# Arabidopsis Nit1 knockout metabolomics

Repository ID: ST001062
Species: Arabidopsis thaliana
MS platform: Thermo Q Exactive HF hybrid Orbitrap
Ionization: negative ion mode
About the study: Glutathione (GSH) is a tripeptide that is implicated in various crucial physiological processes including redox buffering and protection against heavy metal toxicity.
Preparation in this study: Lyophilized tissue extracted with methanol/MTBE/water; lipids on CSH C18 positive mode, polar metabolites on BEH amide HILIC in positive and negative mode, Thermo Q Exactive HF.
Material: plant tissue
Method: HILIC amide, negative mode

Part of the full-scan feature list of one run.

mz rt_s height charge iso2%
335.135 400 3.8e5 - -
447.151 400 3.8e5 - -
319.098 400 3.8e5 - -
338.088 400 3.7e5 - -
166.832 400 3.5e5 - -
337.070 400 3.4e5 - -
317.070 400 3.4e5 - -
125.023 400 3.3e5 - -
189.076 400 3.1e5 - -
60.016 400 2.9e5 - -
113.023 400 2.9e5 - -
75.273 400 2.8e5 - -
293.070 400 2.7e5 - -
517.183 400 2.6e5 - -
329.015 400 2.6e5 - -
321.038 400 3.5e6 1 29
408.079 400 2.2e6 1 -
691.174 400 1.7e6 1 -
257.819 400 1.6e6 - -
255.822 400 1.5e6 - -
124.039 400 1.1e6 - -
537.110 400 9.9e5 - -
507.099 400 9.2e5 - -
540.140 400 7.9e5 1 -
71.265 400 7.8e5 - -
259.816 400 6.2e5 - -
567.121 400 6.1e5 - -
413.058 400 4.8e5 - -
71.266 400 3.9e5 - -
319.031 400 3.5e5 - -
203.056 400 3.3e5 - -
513.089 400 3.2e5 - -
548.177 400 3.1e5 - -
305.088 400 2.6e5 - -
477.089 401 3.8e6 1 5
100.003 401 3.7e6 - -
631.153 401 3.3e6 1 8
108.021 401 6.9e5 - -
155.865 401 5.7e5 - -
186.040 401 5.5e5 - -
132.867 401 5.0e5 - -
459.078 401 4.7e5 - -
263.117 401 4.7e5 - -
152.010 401 4.4e5 - -
519.099 401 4.3e5 - -
419.110 401 4.3e5 - -
445.903 401 4.1e5 - -
241.047 401 3.6e5 - -
625.142 401 3.2e5 - -
571.131 401 3.7e6 1 -
348.057 401 2.2e6 1 -
153.868 401 9.6e5 - -
480.118 401 9.3e5 - -
205.839 401 7.0e5 - -
207.836 401 6.3e5 - -
193.815 401 5.5e5 - -
231.931 401 5.2e5 - -
447.900 401 4.1e5 - -
152.001 401 3.4e5 - -
91.002 402 1.7e6 - -
337.104 402 4.0e5 1 -
358.994 402 4.0e5 - -
179.840 402 3.7e5 - -
181.837 402 3.5e5 - -
108.901 403 1.1e6 - -
111.008 403 9.9e5 - -
110.898 403 6.5e5 - -
321.091 403 5.0e5 - -
162.939 403 3.5e5 - -
133.049 403 2.7e6 1 -
118.930 403 6.3e5 - -
124.990 403 3.4e5 - -
197.066 404 2.6e6 1 -
286.854 404 2.8e5 - -
463.049 404 8.8e5 1 -
219.014 404 6.4e5 1 -
377.045 404 5.1e5 - -
170.038 404 2.9e5 1 -
118.930 405 4.5e5 - -
584.163 405 3.9e5 1 -
253.002 405 3.4e5 - -
203.082 405 7.5e5 1 -
143.045 405 5.1e5 - -
287.044 405 4.6e5 1 -
124.990 406 1.2e6 - -
233.078 406 9.5e5 1 -
164.071 406 3.8e6 1 -
248.033 406 1.3e6 1 7
128.986 407 3.6e5 - -
61.987 407 2.8e6 - -
739.210 407 4.2e5 1 10
378.204 407 3.4e5 1 -
343.107 409 4.2e5 1 -
128.931 410 1.1e6 - -
128.984 410 8.6e5 - -
128.952 410 7.7e5 - -
287.083 411 3.5e5 1 -
128.949 411 3.2e5 - -
61.987 411 1.8e6 - -
339.108 411 3.7e5 - -
128.987 411 2.8e5 - -
128.985 413 1.5e6 - -
383.845 414 2.6e5 - -
130.086 414 6.8e5 - -
478.088 414 5.5e5 1 6
562.050 414 2.8e5 - -
384.839 415 5.2e5 - -
632.728 415 2.5e6 1 53
716.690 415 1.2e6 1 61
800.652 415 6.5e5 1 74
300.878 415 4.6e5 - -
552.763 415 4.3e5 - -
468.801 415 4.1e5 - -
74.220 415 3.5e5 - -
636.725 415 2.8e5 - -
884.613 415 2.6e5 - -
128.557 415 3.2e5 - -
129.362 415 3.0e5 - -
128.984 416 1.3e6 - -
129.962 418 6.6e5 - -
385.114 418 3.2e5 1 -
61.987 418 1.8e6 - -
352.104 418 4.6e5 1 3
220.047 418 4.2e5 1 8
449.141 419 2.6e5 1 -
145.949 419 3.0e5 - -
169.040 419 2.6e5 1 -
61.987 420 2.2e6 - -
162.058 420 2.5e5 - -
142.998 422 2.1e6 - -
181.071 422 4.4e5 1 -
327.130 422 3.9e5 1 -
277.119 422 3.7e5 1 -
325.107 422 3.1e5 1 -
219.014 423 1.2e6 1 -
99.007 423 4.1e5 - -
61.987 423 2.6e6 - -
145.949 424 5.8e5 - -
341.124 424 2.6e5 1 -
130.086 424 2.0e6 1 -
351.177 424 5.9e5 1 3
214.048 424 5.1e5 1 5
266.088 426 2.0e6 1 2
220.082 426 1.2e6 1 -
101.023 426 7.8e5 - -
133.049 426 1.5e6 - -
145.949 426 7.1e5 1 -
345.083 426 3.3e5 1 -
299.077 426 3.2e5 1 -
71.012 427 4.9e5 - -
142.998 428 3.0e6 1 1
330.120 428 1.4e6 1 2
352.104 428 7.6e5 1 2
129.018 428 7.2e5 - -
113.023 428 4.5e5 - -
111.008 428 3.1e5 - -
189.040 428 2.2e6 1 1
196.028 428 1.3e6 1 5
99.008 428 7.3e5 1 -
371.098 428 2.9e5 1 -
467.141 429 3.1e5 1 -
341.109 430 3.2e5 - -
143.034 431 6.5e5 - -
340.126 431 5.9e5 1 -
755.206 431 2.7e5 1 -
216.051 431 2.7e5 1 -
269.088 431 1.6e6 1 2
71.012 432 1.2e6 - -
75.007 432 4.5e5 1 -
210.044 433 4.9e5 1 -
329.088 433 3.9e5 1 -
75.007 434 7.7e5 1 -
464.073 434 7.4e5 1 12
143.034 435 2.4e6 - -
149.044 435 8.7e5 - -
296.099 435 4.6e5 1 -
111.008 435 2.8e5 - -
75.007 435 9.1e5 - -
145.949 435 5.5e5 - -
162.939 435 4.3e5 - -
87.007 436 8.3e5 - -
129.018 436 6.6e5 - -
259.049 437 3.8e6 1 4
209.009 437 7.3e5 1 -
111.008 437 6.4e5 1 -
78.985 437 4.8e5 - -
114.027 437 3.3e5 - -
95.013 438 6.4e5 - -
155.009 438 4.3e5 - -
111.019 438 2.8e5 - -
131.034 438 3.3e6 - -
148.043 438 3.0e6 - -
327.130 438 7.8e5 1 -
116.034 438 5.8e5 - -
239.020 438 4.3e5 - -
98.024 438 3.1e5 - -
158.045 439 3.2e6 1 -
340.125 439 2.8e6 1 -
255.072 439 2.4e6 1 -
87.007 439 1.8e6 - -
